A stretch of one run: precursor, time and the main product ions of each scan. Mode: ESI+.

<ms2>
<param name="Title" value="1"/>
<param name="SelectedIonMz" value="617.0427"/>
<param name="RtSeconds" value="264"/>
<mass_to_charge>137.0604 169.0297 183.0442 201.0631 205.0791 212.9890 217.0045 219.0755 227.1383 228.0781 237.0874 241.7766 259.0584 304.1365 354.1276 372.1182 399.1548 399.1948 418.1637 418.6668 419.1647 419.6717 421.1734 422.1707 437.1360 439.1630 455.1453 456.1468</mass_to_charge>
<h>0.267 0.256 0.347 0.278 0.250 0.250 0.290 0.534 0.250 0.807 0.301 0.318 0.256 0.290 0.290 0.318 0.250 0.466 1.000 0.693 0.290 0.511 0.977 0.256 0.261 0.256 0.466 0.358</h>
</ms2>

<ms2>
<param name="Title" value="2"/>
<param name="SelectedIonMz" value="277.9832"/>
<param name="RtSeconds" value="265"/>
<mass_to_charge>115.0168 115.0575 123.0035 131.9776 153.0743 158.0687 159.0361 165.0402 165.0734 170.0714 171.0383 172.0494 173.0563 178.0294 181.0273 181.0560 183.0550 200.1018 205.0731 206.0692 212.8176 214.0726 215.0831 228.0720 233.0036 237.1046 251.0455 259.0583</mass_to_charge>
<h>0.576 0.609 0.543 0.620 0.500 0.500 0.533 0.576 0.500 0.565 0.511 0.522 0.554 0.565 0.543 0.609 1.000 0.543 0.522 0.576 0.522 0.674 0.598 0.924 0.565 0.500 0.522 0.511</h>
</ms2>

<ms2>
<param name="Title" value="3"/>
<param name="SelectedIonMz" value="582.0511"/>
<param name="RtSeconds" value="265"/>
<mass_to_charge>128.1057 131.0691 133.8269 184.0695 184.9927 198.0673 203.0817 204.0836 205.0362 212.0488 236.0859 237.0935 242.0924 248.0888 249.0900 254.0564 258.0878 259.0934 276.0783 291.0977 340.0558 395.1167 395.1691 438.1231 439.1259 495.1786 496.1856 497.2003</mass_to_charge>
<h>0.145 0.185 0.170 0.259 0.151 0.247 0.435 0.290 0.194 0.164 0.784 0.500 0.213 0.454 0.275 0.769 0.568 0.167 0.537 0.148 0.157 0.799 0.173 0.984 0.281 1.000 0.460 0.228</h>
</ms2>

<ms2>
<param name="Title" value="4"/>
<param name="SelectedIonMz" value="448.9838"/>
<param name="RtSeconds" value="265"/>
<mass_to_charge>103.0548 117.0578 130.0753 130.1616 135.0268 151.0173 153.0187 154.0164 159.1189 165.0657 166.0380 167.0251 167.1280 192.0426 194.0225 209.0829 211.0299 221.0810 255.0627 264.0667 265.0735 342.3756 343.2343 346.0362 368.1466 376.0475 400.2694 447.3007</mass_to_charge>
<h>0.163 0.163 0.200 0.237 0.178 0.167 0.244 0.193 0.167 0.163 0.167 0.163 0.189 0.167 0.182 0.174 0.182 0.167 0.493 0.215 0.163 0.215 0.189 0.300 0.278 1.000 0.178 0.404</h>
</ms2>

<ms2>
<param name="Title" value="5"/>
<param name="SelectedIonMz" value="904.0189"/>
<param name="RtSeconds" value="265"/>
<mass_to_charge>254.8948 346.4089 365.1170 373.9085 394.8526 421.1700 422.1860 440.1549 443.1454 444.8313 459.9303 465.2210 471.1121 471.9808 473.1316 488.2641 505.1411 506.1615 519.1530 524.1259 525.0695 587.0809 609.0949 617.0337 640.5388 664.8475 783.4756 799.2303</mass_to_charge>
<h>0.139 0.139 0.139 0.212 0.192 1.000 0.608 0.163 0.127 0.147 0.131 0.176 0.212 0.163 0.135 0.208 0.155 0.131 0.196 0.131 0.139 0.135 0.159 0.127 0.224 0.184 0.180 0.167</h>
</ms2>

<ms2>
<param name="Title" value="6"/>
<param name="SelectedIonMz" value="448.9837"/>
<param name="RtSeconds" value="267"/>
<mass_to_charge>103.0553 116.0672 124.0188 143.0687 148.0196 153.0187 156.0957 158.0725 166.0296 167.0106 181.9492 213.0552 229.0228 234.0986 249.0339 250.0973 255.0651 264.0991 267.0659 272.0270 280.0821 311.1262 346.0401 347.0405 376.0470 377.0537 378.0533 432.1154</mass_to_charge>
<h>0.113 0.100 0.095 0.120 0.093 0.177 0.093 0.104 0.171 0.151 0.115 0.097 0.098 0.124 0.148 0.098 0.222 0.100 0.169 0.102 0.100 0.124 0.137 0.098 1.000 0.215 0.158 0.100</h>
</ms2>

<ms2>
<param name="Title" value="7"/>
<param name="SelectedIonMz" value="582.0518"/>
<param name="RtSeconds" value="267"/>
<mass_to_charge>121.0863 128.1115 146.0228 147.0671 184.8222 200.0484 203.0462 203.0842 216.2540 227.0602 236.0828 237.0970 238.1023 249.8707 253.7427 254.0656 255.0568 258.0870 276.0830 278.0440 307.0834 346.1556 395.1186 435.2956 438.1205 439.1109 495.1814 496.1820</mass_to_charge>
<h>0.150 0.153 0.262 0.144 0.144 0.209 0.175 0.297 0.159 0.150 0.284 0.159 0.344 0.144 0.166 0.234 0.222 0.422 0.266 0.159 0.147 0.150 0.569 0.156 0.531 0.216 1.000 0.175</h>
</ms2>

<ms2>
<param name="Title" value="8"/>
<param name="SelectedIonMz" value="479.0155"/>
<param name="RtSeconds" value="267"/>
<mass_to_charge>116.8727 128.0697 134.0595 147.0695 156.0634 158.0610 160.0316 160.0794 162.0587 163.8891 172.0759 174.0763 175.0598 177.0536 187.0694 204.0580 219.0999 221.1196 227.1200 245.1178 279.1503 313.1925 366.9257 368.8955 392.0261 403.3694 421.1636 435.1918</mass_to_charge>
<h>0.437 0.340 0.340 0.563 0.369 0.466 0.320 0.437 0.505 0.301 0.437 0.320 0.417 0.340 0.543 0.379 1.000 0.359 0.359 0.476 0.495 0.359 0.408 0.408 0.495 0.495 0.427 0.485</h>
</ms2>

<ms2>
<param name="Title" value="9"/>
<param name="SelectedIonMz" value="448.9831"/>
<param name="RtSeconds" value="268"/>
<mass_to_charge>103.0544 117.0663 145.0658 148.0788 151.0231 152.0095 153.0181 158.0715 166.0358 167.0142 184.0442 194.0088 194.0299 199.0715 209.0790 221.0825 249.0423 249.0744 255.0679 267.0654 268.0699 294.0860 295.0582 319.0246 346.0352 347.0351 376.0491 377.0536</mass_to_charge>
<h>0.128 0.120 0.122 0.122 0.188 0.134 0.520 0.136 0.142 0.119 0.170 0.124 0.123 0.130 0.239 0.151 0.119 0.138 0.645 0.306 0.114 0.116 0.130 0.118 0.250 0.148 1.000 0.362</h>
</ms2>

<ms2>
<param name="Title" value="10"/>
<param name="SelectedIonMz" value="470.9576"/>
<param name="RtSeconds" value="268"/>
<mass_to_charge>149.0505 159.8857 190.1142 193.0508 217.1248 250.0408 256.0784 300.2375 301.8777 302.1821 310.9460 346.0388 368.1431 376.0476 377.0519 381.1401 408.0920 413.9387 415.0529 466.1362 468.2742</mass_to_charge>
<h>0.591 0.606 0.576 0.621 0.227 0.561 0.833 0.076 0.636 0.924 0.636 0.591 0.288 1.000 0.651 0.561 0.561 0.576 0.348 0.258 0.182</h>
</ms2>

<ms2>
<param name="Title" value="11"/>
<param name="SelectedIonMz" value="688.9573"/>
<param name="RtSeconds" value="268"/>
<mass_to_charge>115.0382 142.9546 145.0659 151.0301 153.0208 206.1065 206.8243 221.0811 242.0552 292.8960 295.1142 339.0329 346.0314 347.0476 349.7845 375.0540 376.0508 388.0417 408.7316 415.0773 416.0398 447.1054 461.1347 462.1343 463.1400 464.1574 596.0851 607.1518</mass_to_charge>
<h>0.226 0.201 0.241 0.276 0.412 0.201 0.246 0.990 0.292 0.261 0.241 0.276 0.216 0.226 0.216 0.201 0.488 0.256 0.251 0.286 0.276 0.231 1.000 0.603 0.347 0.261 0.211 0.231</h>
</ms2>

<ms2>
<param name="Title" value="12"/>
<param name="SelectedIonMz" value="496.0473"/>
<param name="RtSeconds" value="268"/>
<mass_to_charge>119.0622 121.0776 127.0066 132.0760 146.0605 147.0548 148.0535 159.0846 175.0554 181.0510 182.0701 187.0695 188.0616 189.0756 211.8027 215.1439 232.1479 238.0466 255.0984 260.1418 261.1384 268.9176 299.1315 299.1624 357.1145 376.9553 420.1817 450.2208</mass_to_charge>
<h>0.365 0.458 0.322 0.331 0.932 1.000 0.780 0.441 0.788 0.339 0.347 0.305 0.313 0.390 0.424 0.466 0.407 0.466 0.331 0.712 0.771 0.390 0.390 0.322 0.449 0.322 0.373 0.373</h>
</ms2>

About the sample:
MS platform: maXis
Sample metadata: material: natural product library compound MLS001140850; method: Bruker maXis qTOF, positive ESI, C18 reversed phase LC-MS/MS; run type: standard
Study: NIH Natural Products Library
